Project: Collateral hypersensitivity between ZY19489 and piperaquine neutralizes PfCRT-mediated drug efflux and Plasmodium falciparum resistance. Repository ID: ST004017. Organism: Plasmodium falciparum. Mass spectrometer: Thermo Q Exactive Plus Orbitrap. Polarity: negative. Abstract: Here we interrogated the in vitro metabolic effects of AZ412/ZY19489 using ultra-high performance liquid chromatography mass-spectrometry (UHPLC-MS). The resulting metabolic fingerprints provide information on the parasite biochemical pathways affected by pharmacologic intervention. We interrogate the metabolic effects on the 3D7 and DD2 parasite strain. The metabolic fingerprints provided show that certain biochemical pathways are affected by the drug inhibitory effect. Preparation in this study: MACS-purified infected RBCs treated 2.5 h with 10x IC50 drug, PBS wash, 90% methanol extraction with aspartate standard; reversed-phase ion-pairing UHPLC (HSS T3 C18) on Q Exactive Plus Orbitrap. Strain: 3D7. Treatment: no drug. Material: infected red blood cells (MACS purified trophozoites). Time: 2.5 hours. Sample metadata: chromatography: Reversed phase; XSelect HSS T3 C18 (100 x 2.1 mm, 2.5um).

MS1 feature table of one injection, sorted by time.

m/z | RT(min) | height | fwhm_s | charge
744.086 | 15.68 | 5.2e5 | 7 | 1
350.181 | 15.68 | 5.9e4 | 7 | -
306.193 | 15.69 | 7.4e4 | 14 | 1
524.963 | 15.71 | 1.3e5 | 5 | 1
621.931 | 15.71 | 6.3e4 | 6 | 1
612.946 | 15.71 | 5.5e4 | 5 | -
531.985 | 15.71 | 5.4e4 | 7 | -
603.958 | 15.72 | 3.0e5 | 6 | 1
703.937 | 15.72 | 1.6e5 | 9 | 1
620.428 | 15.72 | 1.2e5 | 6 | 1
513.975 | 15.72 | 5.8e4 | 7 | -
734.866 | 15.73 | 2.9e5 | 7 | 1
282.149 | 15.73 | 2.4e5 | 12 | 1
366.929 | 15.73 | 1.1e5 | 7 | -
489.996 | 15.76 | 3.8e5 | 7 | 1
357.277 | 15.76 | 8.4e4 | 10 | 1
292.178 | 15.76 | 5.3e4 | 15 | 1
360.183 | 15.77 | 5.5e4 | 12 | 1
313.130 | 15.81 | 1.7e5 | 8 | 1
373.152 | 15.82 | 2.0e5 | 7 | 1
300.255 | 15.84 | 1.6e5 | 10 | 1
358.908 | 15.84 | 5.3e4 | 28 | -
411.397 | 15.85 | 7.8e4 | 10 | 1
392.265 | 15.94 | 1.6e5 | 8 | 1
391.269 | 15.94 | 7.2e4 | 8 | 1
415.356 | 15.97 | 1.6e5 | 20 | 1
401.340 | 15.99 | 6.3e4 | 24 | 1
652.213 | 16.03 | 9.1e4 | 7 | 1
301.251 | 16.04 | 1.5e5 | 11 | 1
361.272 | 16.04 | 7.6e4 | 11 | 1
256.229 | 16.05 | 2.2e5 | 8 | 1
325.603 | 16.05 | 6.1e4 | 3 | 2
333.112 | 16.09 | 2.2e5 | 7 | 1
411.146 | 16.09 | 1.3e5 | 7 | 1
410.150 | 16.09 | 1.1e5 | 7 | 1
323.132 | 16.09 | 8.6e4 | 7 | 1
481.086 | 16.09 | 6.7e4 | 7 | 1
495.082 | 16.09 | 5.9e4 | 7 | 1
371.061 | 16.13 | 1.9e5 | 6 | 1
272.115 | 16.13 | 8.4e4 | 6 | 1
348.150 | 16.14 | 1.8e5 | 14 | 1
272.151 | 16.23 | 7.2e4 | 10 | 1
270.208 | 16.26 | 1.5e5 | 9 | 1
385.309 | 16.26 | 1.1e5 | 11 | 1
260.188 | 16.27 | 9.2e4 | 21 | -
399.324 | 16.28 | 1.9e5 | 15 | 1
356.209 | 16.28 | 9.6e4 | 10 | 1
262.039 | 16.29 | 5.0e5 | 39 | -
254.214 | 16.29 | 1.0e5 | 8 | 1
268.229 | 16.29 | 8.6e4 | 9 | 1
594.007 | 16.30 | 9.7e4 | 7 | 1
263.035 | 16.31 | 3.3e5 | 40 | -
293.081 | 16.32 | 1.9e5 | 5 | 1
350.199 | 16.32 | 8.0e4 | 5 | 1
475.356 | 16.32 | 7.3e4 | 6 | 1
382.225 | 16.32 | 6.6e4 | 6 | 1
364.214 | 16.33 | 1.3e5 | 7 | 1
260.151 | 16.33 | 6.2e4 | 21 | 1
292.139 | 16.35 | 8.1e4 | 7 | -
535.086 | 16.37 | 9.3e4 | 7 | 2
298.240 | 16.37 | 7.7e4 | 9 | 1
263.112 | 16.39 | 6.2e4 | 7 | 1
284.224 | 16.40 | 7.3e4 | 14 | 1
299.235 | 16.41 | 6.5e4 | 9 | 1
415.319 | 16.42 | 7.4e4 | 13 | 1
397.309 | 16.44 | 1.2e5 | 10 | 1
388.272 | 16.49 | 1.5e5 | 10 | 1
264.132 | 16.50 | 2.8e5 | 11 | 1
317.121 | 16.50 | 1.1e5 | 9 | 1
273.114 | 16.51 | 3.9e5 | 9 | 1
272.118 | 16.51 | 2.9e5 | 9 | 1
327.200 | 16.51 | 2.2e5 | 6 | 1
316.125 | 16.51 | 1.1e5 | 9 | 1
357.050 | 16.51 | 1.1e5 | 8 | 1
341.196 | 16.51 | 9.4e4 | 6 | 1
432.262 | 16.51 | 7.5e4 | 7 | 1
287.130 | 16.51 | 6.6e4 | 10 | 1
326.203 | 16.51 | 6.0e4 | 6 | -
271.121 | 16.52 | 7.6e4 | 9 | 1
250.182 | 16.53 | 6.9e4 | 9 | 1
517.424 | 16.55 | 1.5e5 | 7 | 1
296.188 | 16.56 | 2.5e5 | 9 | 1
256.156 | 16.56 | 1.0e5 | 13 | 1
261.135 | 16.56 | 9.3e4 | 7 | 1
339.146 | 16.56 | 8.6e4 | 7 | 1
456.299 | 16.56 | 6.3e4 | 8 | -
446.350 | 16.56 | 5.3e4 | 7 | 1
391.269 | 16.61 | 6.5e4 | 10 | 1
392.265 | 16.62 | 1.4e5 | 10 | 1
395.293 | 16.62 | 5.2e4 | 13 | 1
300.219 | 16.63 | 9.5e4 | 9 | 1
335.218 | 16.63 | 6.2e4 | 20 | 1
808.122 | 16.63 | 5.4e4 | 7 | 1
355.141 | 16.64 | 7.8e4 | 13 | 1
406.282 | 16.67 | 2.8e5 | 9 | 1
306.193 | 16.68 | 5.5e4 | 12 | -
282.149 | 16.70 | 3.0e5 | 9 | 1
360.183 | 16.70 | 1.4e5 | 10 | 1
359.126 | 16.70 | 1.3e5 | 6 | 1
359.186 | 16.70 | 1.1e5 | 9 | 1
